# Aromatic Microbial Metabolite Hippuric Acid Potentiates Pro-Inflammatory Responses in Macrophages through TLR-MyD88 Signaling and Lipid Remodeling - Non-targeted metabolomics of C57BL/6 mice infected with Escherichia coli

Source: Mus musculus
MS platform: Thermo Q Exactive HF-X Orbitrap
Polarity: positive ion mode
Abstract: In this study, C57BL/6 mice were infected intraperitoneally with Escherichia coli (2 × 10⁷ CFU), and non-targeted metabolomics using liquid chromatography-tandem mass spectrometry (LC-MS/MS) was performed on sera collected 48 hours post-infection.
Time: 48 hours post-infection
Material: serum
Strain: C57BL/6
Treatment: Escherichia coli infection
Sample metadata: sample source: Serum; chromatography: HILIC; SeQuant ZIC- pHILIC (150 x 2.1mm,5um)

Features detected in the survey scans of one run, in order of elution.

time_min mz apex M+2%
16.55 350.777 3.1e5 -
16.55 216.926 3.1e5 -
16.56 274.866 1.2e6 -
16.56 312.822 7.5e5 -
16.56 290.840 6.7e5 -
16.56 334.803 3.3e5 -
16.60 194.085 5.2e6 -
16.60 171.113 3.7e6 -
16.60 152.129 1.7e6 -
16.62 296.848 7.1e5 -
16.64 450.830 3.4e5 -
16.66 472.812 3.6e5 -
16.70 412.874 6.9e5 -
16.70 280.874 6.2e5 -
16.70 456.838 4.7e5 -
16.72 59.061 2.0e6 -
16.72 152.129 1.8e6 -
16.72 434.856 6.2e5 -
16.74 104.071 6.7e6 -
16.74 194.085 5.5e6 -
16.74 156.077 1.6e6 -
16.74 173.081 5.7e5 -
16.74 165.089 3.0e5 -
16.77 128.954 1.4e6 -
16.81 242.918 1.5e6 -
16.81 190.108 1.3e6 -
16.83 122.082 6.7e6 -
16.83 194.085 6.2e6 -
16.83 195.123 6.1e5 -
16.83 264.900 5.1e5 -
16.85 396.900 1.8e6 -
16.85 418.882 1.1e6 -
16.85 173.081 6.6e5 -
16.85 440.864 6.3e5 -
16.87 220.936 3.2e6 -
16.87 172.134 2.2e6 -
16.87 212.090 5.1e5 -
16.89 171.113 4.6e6 -
16.89 594.846 4.2e5 -
16.93 135.102 5.6e6 -
16.93 88.076 5.4e6 -
16.93 61.040 1.9e6 -
16.93 144.066 2.9e5 -
16.93 72.081 2.9e5 -
16.95 118.087 6.0e6 -
16.95 114.092 4.6e6 -
16.95 173.081 7.4e5 -
17.00 59.061 2.3e6 -
17.00 152.129 1.9e6 -
17.02 176.975 6.8e5 -
17.02 302.976 2.9e5 -
17.06 194.085 6.9e6 -
17.06 190.108 1.3e6 -
17.10 176.967 2.9e5 -
17.12 114.092 4.6e6 -
17.12 59.061 2.1e6 -
17.14 135.102 5.6e6 -
17.15 61.040 1.6e6 -
17.17 147.077 3.1e5 -
17.19 135.102 5.3e6 -
17.19 217.108 2.4e6 -
17.21 176.967 3.2e5 -
17.23 212.090 6.0e5 -
17.23 123.085 2.8e5 -
17.27 171.113 4.5e6 -
17.27 374.918 2.7e6 -
17.27 572.864 7.0e5 -
17.27 130.050 2.8e5 -
17.29 190.108 1.3e6 -
17.31 91.055 1.5e6 -
17.31 173.081 7.8e5 -
17.33 59.061 1.9e6 -
17.33 61.040 1.7e6 -
17.34 149.024 6.7e6 -
17.34 217.108 2.4e6 -
17.36 195.123 5.8e5 -
17.38 550.882 8.5e5 -
17.42 118.087 5.7e6 -
17.42 114.092 4.7e6 -
17.42 214.091 3.1e6 -
17.42 396.888 3.5e5 -
17.44 172.134 2.2e6 -
17.48 152.129 1.9e6 -
17.50 196.003 3.0e5 -
17.59 59.061 2.0e6 -
17.63 118.087 5.9e6 -
17.63 88.076 5.0e6 -
17.63 214.100 6.2e5 -
17.65 152.129 2.0e6 -
17.65 217.998 1.5e6 -
17.70 122.082 5.9e6 -
17.70 176.968 3.2e5 -
17.72 152.129 1.8e6 -
17.74 88.076 4.9e6 -
17.76 171.113 4.9e6 -
17.78 214.091 3.5e6 -
17.82 152.129 2.0e6 -
17.86 217.108 2.4e6 -
17.86 98.985 6.2e5 -
17.86 212.091 6.0e5 -
17.86 176.976 3.2e5 -
17.89 176.968 3.5e5 -
17.91 118.087 5.9e6 -
17.93 135.102 5.2e6 -
17.93 114.092 4.5e6 -
17.95 122.082 6.6e6 -
17.95 171.113 5.0e6 -
17.95 53.023 8.4e5 -
17.95 53.024 6.0e5 -
17.95 126.055 3.2e5 -
17.97 172.134 2.1e6 -
17.99 59.061 1.9e6 -
17.99 91.055 1.6e6 -
18.01 199.988 3.0e5 -
18.03 61.040 1.7e6 -
18.03 215.095 3.1e5 -
18.06 280.994 1.0e6 -
18.10 158.961 8.3e5 -
18.12 198.954 6.0e6 -
18.12 214.091 3.8e6 -
18.12 59.061 1.8e6 -
18.14 152.129 1.7e6 -
18.16 178.976 5.3e5 -
18.20 171.113 5.1e6 -
18.20 59.061 1.7e6 -
18.20 212.102 6.7e5 -
18.20 210.080 2.8e5 -
18.23 217.108 2.4e6 -
18.23 152.129 1.7e6 -
18.23 212.090 7.2e5 -
18.23 195.123 5.0e5 -
18.27 212.091 6.2e5 -
18.31 198.954 5.9e6 -
18.31 220.183 2.8e5 -
18.35 59.061 1.8e6 -
18.37 176.974 5.1e5 -
18.37 239.968 4.2e5 -
18.39 171.113 4.8e6 -
18.39 164.067 4.5e5 -
18.39 315.943 3.1e5 -
18.41 198.954 5.7e6 -
18.42 122.082 6.0e6 -
18.42 114.092 4.4e6 -
18.44 550.870 3.5e5 -
18.48 198.954 5.5e6 -
18.50 118.087 5.5e6 -
18.50 171.113 5.1e6 -
18.54 176.968 3.4e5 -
18.54 369.963 3.1e5 -
18.56 212.105 3.0e5 -
18.58 257.978 4.0e5 -
18.58 374.906 3.8e5 -
18.58 176.967 3.7e5 -
18.58 102.055 2.8e5 -
18.60 88.076 4.4e6 -
18.61 123.041 1.4e6 -
18.65 171.113 4.8e6 -
18.65 59.061 1.7e6 -
18.65 398.876 3.4e5 -
18.67 118.087 5.4e6 -
18.73 212.090 6.8e5 -
18.75 552.846 3.9e5 -
18.77 528.900 1.1e6 -
18.77 376.894 6.3e5 -
18.78 122.082 6.1e6 -
18.78 118.087 5.6e6 -
18.78 59.061 1.6e6 -
18.82 61.040 1.6e6 -
18.82 259.967 7.6e5 -
18.82 254.949 3.0e5 -
18.84 239.140 5.0e6 -
18.84 88.076 4.4e6 -
18.84 213.095 5.1e5 -
18.84 552.859 4.8e5 -
18.84 394.892 3.6e5 -
18.84 215.095 2.7e5 -
18.86 235.967 1.7e6 -
18.90 212.091 5.5e5 -
18.90 212.103 3.3e5 -
18.92 119.040 8.0e5 -
18.94 196.081 3.6e5 -
18.96 59.061 1.6e6 -
18.96 143.040 5.8e5 -
18.96 157.989 4.1e5 -
18.97 114.092 4.3e6 -
18.97 158.987 3.3e5 -
19.03 171.113 4.5e6 -
19.03 156.991 9.4e5 -
19.03 115.964 3.0e5 -
19.05 122.082 6.7e6 -
19.07 172.134 6.2e6 -
19.09 88.076 4.7e6 -
19.13 212.091 4.2e5 -
19.15 122.082 6.3e6 -
19.15 276.197 5.9e6 -
19.15 234.186 5.5e5 -
19.15 242.918 4.6e5 -
19.15 220.134 3.9e5 -
19.17 279.160 5.6e6 -
19.17 228.196 2.0e6 -
